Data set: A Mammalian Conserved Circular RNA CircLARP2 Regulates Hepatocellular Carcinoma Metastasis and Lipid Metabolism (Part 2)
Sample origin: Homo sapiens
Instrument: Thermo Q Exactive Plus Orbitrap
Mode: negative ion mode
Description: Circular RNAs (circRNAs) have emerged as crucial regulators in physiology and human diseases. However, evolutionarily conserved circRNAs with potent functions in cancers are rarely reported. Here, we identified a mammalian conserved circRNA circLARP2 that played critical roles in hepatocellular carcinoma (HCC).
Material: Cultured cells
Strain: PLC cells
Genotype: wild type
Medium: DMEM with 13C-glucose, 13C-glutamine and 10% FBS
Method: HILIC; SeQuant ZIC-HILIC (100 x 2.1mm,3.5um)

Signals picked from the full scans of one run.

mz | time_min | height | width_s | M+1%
578.386 | 5.59 | 1.2e6 | 3 | -
666.060 | 5.60 | 6.8e6 | 15 | -
667.062 | 5.65 | 3.1e6 | 14 | -
478.294 | 5.67 | 1.8e7 | 3 | 30
481.304 | 5.67 | 1.2e7 | 3 | 25
546.281 | 5.67 | 2.7e6 | 3 | 30
549.291 | 5.67 | 2.1e6 | 3 | 26
493.344 | 5.67 | 1.2e6 | 3 | -
614.269 | 5.67 | 1.2e6 | 3 | 27
492.341 | 5.67 | 1.1e6 | 3 | -
384.935 | 5.71 | 2.2e6 | 14 | 8
396.891 | 5.72 | 2.2e6 | 14 | -
192.929 | 5.72 | 1.8e6 | 23 | 5
452.923 | 5.73 | 1.8e6 | 10 | 8
328.904 | 5.73 | 1.8e6 | 16 | -
520.910 | 5.73 | 1.4e6 | 10 | 12
592.323 | 5.76 | 1.2e6 | 3 | 29
527.346 | 5.76 | 1.1e6 | 3 | 23
524.336 | 5.77 | 7.4e6 | 3 | 29
325.184 | 5.78 | 6.4e6 | 18 | -
284.877 | 5.82 | 1.6e6 | 14 | 22
222.841 | 5.82 | 1.4e6 | 14 | -
293.179 | 5.85 | 1.7e6 | 12 | -
326.188 | 5.86 | 1.2e6 | 18 | -
507.281 | 5.86 | 1.2e6 | 3 | 22
436.283 | 5.86 | 2.7e7 | 3 | 25
439.293 | 5.86 | 8.2e6 | 3 | 21
504.271 | 5.86 | 3.8e6 | 3 | 25
449.327 | 5.86 | 3.2e6 | 3 | 40
451.334 | 5.86 | 3.2e6 | 3 | 23
447.320 | 5.86 | 2.4e6 | 2 | -
453.340 | 5.86 | 1.8e6 | 3 | 13
550.351 | 5.86 | 1.7e6 | 3 | 32
572.258 | 5.86 | 1.5e6 | 3 | 29
448.323 | 5.86 | 1.2e6 | 3 | -
536.208 | 5.86 | 1.2e6 | 3 | 35
327.233 | 5.88 | 1.1e7 | 2 | 22
526.351 | 5.88 | 3.9e6 | 2 | 29
529.361 | 5.88 | 3.6e6 | 2 | 25
541.402 | 5.88 | 2.5e6 | 2 | 26
539.395 | 5.88 | 2.2e6 | 2 | 44
543.408 | 5.88 | 1.5e6 | 2 | 16
537.388 | 5.88 | 1.4e6 | 2 | -
395.220 | 5.88 | 1.2e6 | 2 | 24
538.392 | 5.88 | 1.1e6 | 2 | -
271.228 | 5.90 | 2.9e6 | 3 | 18
462.299 | 5.97 | 9.3e6 | 3 | 27
465.309 | 5.97 | 3.8e6 | 3 | 23
552.367 | 5.97 | 2.0e6 | 3 | 35
555.377 | 5.97 | 1.9e6 | 3 | 33
530.286 | 5.97 | 1.4e6 | 4 | -
466.294 | 5.97 | 1.2e6 | 2 | 27
353.143 | 5.98 | 1.3e6 | 2 | 15
303.233 | 6.04 | 5.1e7 | 2 | 21
371.220 | 6.04 | 5.2e6 | 2 | 21
403.158 | 6.04 | 2.1e6 | 2 | 25
439.208 | 6.04 | 1.9e6 | 2 | 25
200.859 | 6.04 | 1.5e6 | 11 | -
367.264 | 6.08 | 1.3e6 | 2 | 27
381.280 | 6.08 | 1.2e6 | 2 | 29
588.898 | 6.09 | 1.2e6 | 7 | 11
568.362 | 6.10 | 1.2e6 | 2 | 33
394.891 | 6.11 | 1.1e6 | 9 | 11
190.928 | 6.12 | 1.8e6 | 64 | -
329.249 | 6.15 | 1.1e6 | 2 | 26
279.233 | 6.19 | 3.5e6 | 3 | 21
379.158 | 6.19 | 1.2e6 | 3 | 17
480.310 | 6.20 | 3.0e6 | 3 | 29
146.938 | 6.21 | 1.1e6 | 65 | -
429.195 | 6.22 | 2.5e6 | 2 | 27
102.932 | 6.22 | 2.0e6 | 22 | 3
445.190 | 6.22 | 1.1e6 | 2 | -
452.923 | 6.23 | 2.5e6 | 4 | 9
396.891 | 6.23 | 2.2e6 | 5 | -
520.910 | 6.24 | 1.7e6 | 4 | 9
588.898 | 6.24 | 1.3e6 | 4 | 13
405.265 | 6.26 | 2.2e6 | 2 | 24
573.379 | 6.28 | 3.0e6 | 2 | 32
584.416 | 6.28 | 2.1e6 | 3 | -
579.399 | 6.28 | 1.5e6 | 3 | -
450.299 | 6.28 | 1.1e6 | 2 | 28
583.412 | 6.28 | 3.0e6 | 3 | -
568.362 | 6.29 | 1.1e7 | 3 | 33
571.372 | 6.29 | 5.0e6 | 3 | 33
585.419 | 6.29 | 2.8e6 | 3 | 40
582.409 | 6.29 | 2.5e6 | 3 | -
581.406 | 6.29 | 2.4e6 | 3 | -
580.402 | 6.29 | 2.2e6 | 3 | -
587.426 | 6.29 | 1.6e6 | 3 | 20
578.396 | 6.29 | 1.3e6 | 3 | -
636.350 | 6.29 | 1.7e6 | 3 | 37
337.205 | 6.35 | 1.3e6 | 11 | 18
599.395 | 6.35 | 1.1e6 | 2 | 31
329.249 | 6.36 | 5.6e6 | 2 | 24
480.309 | 6.37 | 1.4e7 | 3 | 30
483.320 | 6.37 | 4.5e6 | 3 | 31
548.297 | 6.37 | 2.6e6 | 3 | 33
494.357 | 6.37 | 2.3e6 | 3 | -
492.350 | 6.37 | 2.2e6 | 3 | -
495.360 | 6.37 | 2.1e6 | 3 | -
485.326 | 6.37 | 2.0e6 | 3 | 41
497.367 | 6.37 | 1.9e6 | 3 | 36
493.353 | 6.37 | 1.8e6 | 3 | -
496.363 | 6.37 | 1.5e6 | 3 | -
490.343 | 6.37 | 1.5e6 | 3 | -
491.346 | 6.37 | 1.1e6 | 3 | -
616.285 | 6.37 | 1.1e6 | 3 | 33
339.200 | 6.43 | 5.5e6 | 20 | -
222.841 | 6.49 | 1.5e6 | 18 | -
388.253 | 6.50 | 1.6e6 | 11 | 26
340.203 | 6.50 | 1.1e6 | 20 | -
520.910 | 6.52 | 2.0e6 | 17 | -
198.931 | 6.53 | 2.1e6 | 23 | -
552.367 | 6.58 | 1.6e6 | 3 | 34
305.249 | 6.60 | 1.6e6 | 2 | 21
248.960 | 6.61 | 7.5e6 | 18 | 5
588.898 | 6.61 | 1.5e6 | 16 | -
381.232 | 6.61 | 1.5e6 | 13 | -
112.986 | 6.61 | 1.1e7 | 49 | -
384.935 | 6.61 | 3.2e6 | 17 | -
180.973 | 6.61 | 2.9e6 | 18 | 4
306.919 | 6.61 | 1.1e6 | 17 | -
316.948 | 6.64 | 5.6e6 | 18 | -
452.923 | 6.64 | 2.6e6 | 17 | -
284.878 | 6.64 | 1.5e6 | 18 | -
331.264 | 6.65 | 1.9e6 | 2 | 24
464.314 | 6.68 | 6.8e6 | 3 | 28
532.302 | 6.68 | 1.4e6 | 3 | 27
467.324 | 6.68 | 2.1e6 | 3 | 26
116.928 | 6.71 | 2.0e7 | 4 | -
355.158 | 6.71 | 9.4e6 | 2 | 13
255.233 | 6.71 | 7.2e6 | 3 | 19
117.929 | 6.71 | 2.4e6 | 4 | 7
425.258 | 6.71 | 1.9e6 | 4 | 21
323.220 | 6.71 | 1.8e6 | 3 | 21
367.198 | 6.71 | 1.4e6 | 2 | 14
181.054 | 6.71 | 1.3e6 | 4 | 7
356.160 | 6.71 | 1.3e6 | 3 | 19
365.192 | 6.71 | 1.2e6 | 3 | 20
200.859 | 6.74 | 1.3e6 | 11 | -
248.960 | 6.75 | 4.4e6 | 3 | 5
316.948 | 6.75 | 3.1e6 | 3 | 6
384.935 | 6.75 | 1.4e6 | 2 | 8
381.174 | 6.79 | 6.5e6 | 2 | 23
349.236 | 6.79 | 2.9e6 | 3 | 20
417.223 | 6.79 | 2.0e6 | 3 | 25
397.169 | 6.79 | 1.4e6 | 2 | 27
485.211 | 6.79 | 1.3e6 | 3 | 25
295.295 | 6.79 | 1.2e6 | 3 | 15
281.248 | 6.79 | 2.0e7 | 2 | 20
293.289 | 6.79 | 1.2e6 | 3 | 20
396.891 | 6.90 | 2.4e6 | 38 | -
328.904 | 6.91 | 1.6e6 | 38 | -
457.226 | 7.02 | 1.4e6 | 2 | 32
473.221 | 7.02 | 1.3e6 | 1 | 34
192.929 | 7.07 | 1.5e6 | 39 | -
222.841 | 7.28 | 1.4e6 | 27 | -
238.932 | 7.35 | 1.4e6 | 39 | -
402.894 | 7.42 | 1.3e6 | 26 | 16
248.960 | 7.42 | 1.1e7 | 39 | -
384.935 | 7.42 | 4.8e6 | 38 | -
452.923 | 7.42 | 4.6e6 | 38 | 8
180.973 | 7.42 | 3.9e6 | 39 | -
520.910 | 7.42 | 3.8e6 | 37 | 10
588.898 | 7.42 | 2.9e6 | 36 | 11
198.931 | 7.42 | 2.5e6 | 39 | -
284.877 | 7.42 | 1.5e6 | 26 | -
306.919 | 7.42 | 1.5e6 | 39 | 6
656.885 | 7.42 | 1.5e6 | 21 | 12
334.906 | 7.42 | 1.3e6 | 26 | -
112.986 | 7.42 | 1.4e7 | 40 | -
316.948 | 7.42 | 8.6e6 | 38 | 6
487.226 | 7.48 | 1.6e6 | 3 | 27
399.184 | 7.48 | 1.1e6 | 3 | -
115.921 | 7.49 | 1.9e7 | 4 | -
283.264 | 7.49 | 1.9e7 | 3 | 20
101.934 | 7.49 | 9.4e6 | 4 | 6
383.189 | 7.49 | 6.0e6 | 2 | 24
351.251 | 7.49 | 4.0e6 | 3 | 21
419.239 | 7.49 | 2.7e6 | 3 | -
116.921 | 7.49 | 2.4e6 | 4 | 9
102.932 | 7.49 | 2.3e6 | 6 | 3
117.928 | 7.49 | 1.3e6 | 3 | 7
159.975 | 7.49 | 1.2e6 | 4 | 10
100.933 | 7.50 | 7.6e7 | 4 | -
130.944 | 7.50 | 1.2e7 | 131 | 1
158.975 | 7.50 | 1.0e7 | 5 | 3
181.054 | 7.50 | 1.4e6 | 3 | -
131.944 | 7.50 | 1.3e6 | 118 | 9
492.346 | 7.52 | 1.8e6 | 3 | 28
311.286 | 7.52 | 1.5e6 | 2 | 23
309.280 | 7.52 | 1.4e6 | 2 | 26
200.859 | 7.52 | 1.2e6 | 32 | -
192.929 | 7.56 | 1.1e6 | 39 | -
396.891 | 7.58 | 1.9e6 | 38 | 5
328.904 | 7.59 | 1.3e6 | 37 | -
198.931 | 7.81 | 2.5e6 | 54 | 1
306.919 | 7.81 | 1.8e6 | 57 | -
334.906 | 7.81 | 1.4e6 | 54 | -
284.877 | 7.81 | 1.3e6 | 39 | 26
